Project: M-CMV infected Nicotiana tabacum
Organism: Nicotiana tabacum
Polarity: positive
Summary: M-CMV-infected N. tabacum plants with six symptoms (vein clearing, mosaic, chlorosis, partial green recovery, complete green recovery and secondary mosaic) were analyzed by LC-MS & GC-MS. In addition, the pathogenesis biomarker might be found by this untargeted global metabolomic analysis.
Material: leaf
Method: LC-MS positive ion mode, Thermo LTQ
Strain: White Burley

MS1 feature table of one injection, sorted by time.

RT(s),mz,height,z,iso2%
212,355.3,2.7e4,1,-
212,306.2,2.7e4,-,-
212,450.3,1.9e4,-,-
212,221.2,1.6e4,-,-
212,252.3,1.6e4,-,-
212,310.2,1.4e4,-,-
213,569.8,6.8e4,-,-
213,667.7,4.1e4,1,-
213,453.5,3.5e4,1,-
213,777.2,2.2e4,-,-
213,778.1,1.9e4,-,-
213,665.3,1.5e4,-,-
213,335.3,6.0e4,1,-
213,470.1,3.6e4,-,-
213,570.3,2.8e4,-,-
213,652.4,2.7e4,1,-
214,485.4,4.3e4,-,-
214,480.3,4.0e4,-,-
214,358.3,2.1e4,-,-
214,468.2,2.0e4,-,-
214,469.1,1.7e4,-,-
214,273.2,1.4e4,-,-
214,518.1,4.4e4,-,-
214,344.4,3.9e4,-,-
214,290.2,2.5e4,-,-
214,345.3,1.7e4,-,-
214,523.5,1.4e4,-,-
214,178.1,3.9e4,-,-
214,839.2,1.7e4,1,-
215,216.3,3.3e4,-,-
215,299.1,2.7e4,-,-
215,447.2,6.9e4,-,-
215,342.7,3.5e4,-,-
215,581.3,3.0e4,-,-
215,406.2,2.6e4,-,-
215,338.0,2.4e4,-,-
215,343.5,2.1e4,-,-
215,285.3,1.9e4,-,-
215,352.2,1.5e4,-,-
215,433.3,1.5e4,-,-
215,370.4,1.5e4,-,-
215,371.3,1.4e4,-,-
215,564.6,1.4e4,-,-
216,580.3,4.3e4,-,-
216,241.3,4.3e4,-,-
216,613.2,3.7e4,-,-
216,275.2,3.0e4,-,-
216,617.3,2.7e4,1,29
216,407.6,2.7e4,-,-
216,364.4,2.6e4,-,-
216,227.1,2.4e4,-,-
216,599.0,2.4e4,1,-
216,510.6,2.3e4,-,-
216,418.3,1.8e4,-,-
216,374.3,1.8e4,-,-
216,423.5,1.7e4,-,-
216,481.4,1.5e4,-,-
216,736.8,1.4e4,-,-
216,408.7,1.4e4,-,-
216,592.2,1.4e4,-,-
216,591.3,1.3e4,-,-
216,610.5,7.2e4,-,-
216,594.9,7.1e4,-,-
216,359.5,6.1e4,-,-
216,233.0,5.9e4,-,-
216,612.1,4.9e4,-,-
216,228.0,4.5e4,-,-
216,475.4,4.4e4,1,26
216,270.2,3.8e4,-,-
216,592.6,2.8e4,-,-
216,582.3,2.8e4,-,-
216,317.4,2.7e4,-,-
216,312.3,2.3e4,-,-
216,758.3,2.1e4,-,-
216,431.0,2.1e4,-,-
216,533.1,1.9e4,-,-
216,516.8,1.9e4,-,-
216,518.5,1.8e4,-,-
216,399.1,1.8e4,-,-
216,577.3,1.8e4,-,-
216,490.5,1.7e4,-,-
216,353.3,1.6e4,-,-
216,626.2,1.5e4,-,-
216,429.5,1.5e4,-,-
216,561.6,1.5e4,-,-
216,253.3,1.5e4,-,-
216,459.7,1.4e4,-,-
216,451.7,1.4e4,-,-
216,745.2,1.4e4,-,-
216,339.1,1.4e4,-,-
216,594.2,7.3e4,-,-
216,82.8,6.8e4,-,-
216,611.3,6.8e4,1,-
216,596.4,6.4e4,-,-
216,165.2,6.1e4,-,-
216,416.3,6.0e4,-,-
216,363.1,5.5e4,-,-
216,331.2,4.6e4,-,-
216,579.2,4.6e4,-,-
216,445.3,4.4e4,-,-
